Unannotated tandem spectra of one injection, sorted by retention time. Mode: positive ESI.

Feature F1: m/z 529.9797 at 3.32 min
strong (>30%): 529.9792
medium (5-30%): 256.2620 473.9143 140.1439
weak (<5%): 417.2942 417.8446 58.0676 58.0744 257.2609 57.0758 473.4462 389.3061

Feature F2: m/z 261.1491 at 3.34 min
strong (>30%): 98.9750 159.0247 140.0037
medium (5-30%): 99.9794 141.0067 158.9935 59.0638 201.0605
weak (<5%): 160.0382 54.9943

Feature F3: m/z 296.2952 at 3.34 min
strong (>30%): 149.0232
medium (5-30%): 296.2924 279.1585 205.0850
weak (<5%): 121.0270

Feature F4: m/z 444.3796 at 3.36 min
strong (>30%): 444.3804
medium (5-30%): 59.0626 426.3253 323.2260
weak (<5%): 324.2292 310.2158 185.1184 427.3846 309.2080 166.0876 203.1372 88.1114 139.1094 337.1943

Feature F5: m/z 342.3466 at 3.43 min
strong (>30%): 301.1406
medium (5-30%): 284.2977 59.0634 282.3167 324.3603 324.3264
weak (<5%): 325.2966

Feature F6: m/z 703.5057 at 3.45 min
strong (>30%): 703.5129 312.3644
medium (5-30%): 313.3692
weak (<5%): 694.9828 313.3145 184.0776 313.3407

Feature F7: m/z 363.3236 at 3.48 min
strong (>30%): 363.3185 251.1949
medium (5-30%): 149.0236 209.1502 328.2881 247.1287 346.3020
weak (<5%): 251.0443 57.0730 280.1660 346.3138 241.0042 236.9436 201.1275 346.2610 135.0807 98.9810 251.1252

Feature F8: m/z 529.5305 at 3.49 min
strong (>30%): 256.2617 529.5280

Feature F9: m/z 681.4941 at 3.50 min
strong (>30%): 681.4891 664.4534
medium (5-30%): 608.3831 552.3279 672.9733 496.2576 607.3893 496.2786
weak (<5%): 398.2966 495.2617 551.3304 439.2076 672.9960 607.3580 133.0824 440.2050 397.2930 340.3598

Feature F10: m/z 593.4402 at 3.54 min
strong (>30%): 593.4420 296.3311
medium (5-30%): 298.3107 584.9271 310.3108 284.2966
weak (<5%): 133.0847 89.0601 576.4062 177.1125 458.7870 450.2572 221.1406 282.3134 489.2953 296.2934

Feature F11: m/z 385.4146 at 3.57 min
strong (>30%): 88.1129 385.4145
medium (5-30%): 298.3093

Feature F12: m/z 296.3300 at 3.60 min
strong (>30%): 296.3318 149.0234
medium (5-30%): 279.1616 205.0868
weak (<5%): 121.0281 97.1028

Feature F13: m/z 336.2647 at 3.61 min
strong (>30%): 336.2673
medium (5-30%): 319.2942
weak (<5%): 253.1579 88.1154 319.0697 301.1604 97.1026

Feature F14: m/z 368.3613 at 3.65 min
strong (>30%): 59.0627 88.1125 89.1163
medium (5-30%): 350.3481 350.3802 71.0620 298.3138 310.3067 351.3271 280.3051 323.3191 326.3045 326.3207 351.2052 340.3625 333.3185 350.3659 102.0931

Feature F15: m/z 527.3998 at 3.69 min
strong (>30%): 527.4016 518.8912
medium (5-30%): 133.0841
weak (<5%): 89.0594 177.1100 384.2375 341.3427 385.3652 459.2778 243.1500 525.7249 510.3783 503.3100 392.7397 117.0943 309.1867 392.7542 71.0880

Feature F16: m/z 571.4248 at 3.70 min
strong (>30%): 571.4243
medium (5-30%): 413.2633 562.9099
weak (<5%): 301.1495 298.2705 554.4133 428.2604 133.0868 177.1163 89.0670 569.5975 535.0895 181.0891 385.1750 133.0991 265.1724 177.1063 133.0789

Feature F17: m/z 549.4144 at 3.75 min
strong (>30%): 549.4108 489.2567 540.8973 317.1070
medium (5-30%): 489.2402 377.1308 270.3143 271.3231 270.3283 174.1359 273.1145 270.2778 177.1091
weak (<5%): 271.2888 271.3080 89.0569

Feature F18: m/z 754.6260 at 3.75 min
strong (>30%): 754.6213 298.3447
medium (5-30%): 298.3114 457.2852
weak (<5%): 401.2206 475.3159 458.2874 459.2931 297.3314 458.3009 457.2673 401.2408 752.1951 364.3181 296.3276

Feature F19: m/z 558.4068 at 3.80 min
strong (>30%): 558.4091
medium (5-30%): 102.1303 401.2302 523.4556
weak (<5%): 556.6262 497.3041 457.2763 515.3094 101.1107 59.0622 298.3161

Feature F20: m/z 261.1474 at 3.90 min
strong (>30%): 98.9762 159.9951 135.0757 99.9796
medium (5-30%): 141.0042 140.0087 201.0699 220.0577 158.9959 201.0221 159.0348 160.0391 219.9593 71.9508 160.0336 139.9969 149.0268 59.0623

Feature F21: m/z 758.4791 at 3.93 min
strong (>30%): 758.4891
medium (5-30%): 184.0726 741.4201 741.4507 740.4928 723.5514 740.5318 368.3683
weak (<5%): 59.0654 696.9579 696.2352 341.0135 503.1124 722.5134 307.2308 284.3320 368.1840 337.2950

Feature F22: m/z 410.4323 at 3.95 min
strong (>30%): 410.4282
medium (5-30%): 393.2925 150.0273 149.0219 132.1361 151.0286 393.3639
weak (<5%): 393.3907 281.1691 168.0394 167.0318 352.3341 336.3406 177.1629 285.3309 284.3321 58.0725 88.1119

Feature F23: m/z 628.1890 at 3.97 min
strong (>30%): 371.1025 628.1973 355.0719
medium (5-30%): 284.3375 281.0519 266.9946 445.1193 341.0182 223.0584 445.1368 389.1064 453.3736 223.0713 593.1716 207.0259 297.0757 568.1675 566.0901

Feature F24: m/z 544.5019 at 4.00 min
strong (>30%): 544.5073
medium (5-30%): 284.3333 432.3739
weak (<5%): 405.3812 509.3727 285.3382 319.2514 266.1650 542.7271 509.3424 509.4252 405.3531 167.9953 140.1465 309.2663

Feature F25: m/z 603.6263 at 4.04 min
strong (>30%): 284.3297 603.6323
medium (5-30%): 285.3320
weak (<5%): 415.3373 59.0631 527.4124 545.4199

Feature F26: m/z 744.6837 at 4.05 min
strong (>30%): 354.4103
medium (5-30%): 744.6738 284.3325
weak (<5%): 629.5603

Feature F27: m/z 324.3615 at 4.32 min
strong (>30%): 324.3624
medium (5-30%): 149.0223 279.1623 205.0858
weak (<5%): 115.0735 223.1079 69.0735 307.2165 86.0977 88.1157 55.0592 83.0830 121.0279

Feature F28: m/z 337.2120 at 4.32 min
strong (>30%): 59.0631 337.2088
weak (<5%): 279.0989 201.0477

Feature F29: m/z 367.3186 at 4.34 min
strong (>30%): 367.3208 88.1125
medium (5-30%): 89.1157
weak (<5%): 349.3295 322.3050 110.0617 301.1398 297.3306 325.3229 280.1001 268.3027

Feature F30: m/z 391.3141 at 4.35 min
strong (>30%): 149.0230
medium (5-30%): 167.0335 279.1584
weak (<5%): 71.0872 113.1330 261.1482

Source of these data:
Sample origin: Mus musculus
Study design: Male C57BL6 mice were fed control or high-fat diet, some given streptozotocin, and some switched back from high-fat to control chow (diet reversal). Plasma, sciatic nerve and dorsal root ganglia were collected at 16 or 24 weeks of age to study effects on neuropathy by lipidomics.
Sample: material: dorsal root ganglia; time: 16 weeks of age; strain: C57BL/6; treatment: control diet
Study: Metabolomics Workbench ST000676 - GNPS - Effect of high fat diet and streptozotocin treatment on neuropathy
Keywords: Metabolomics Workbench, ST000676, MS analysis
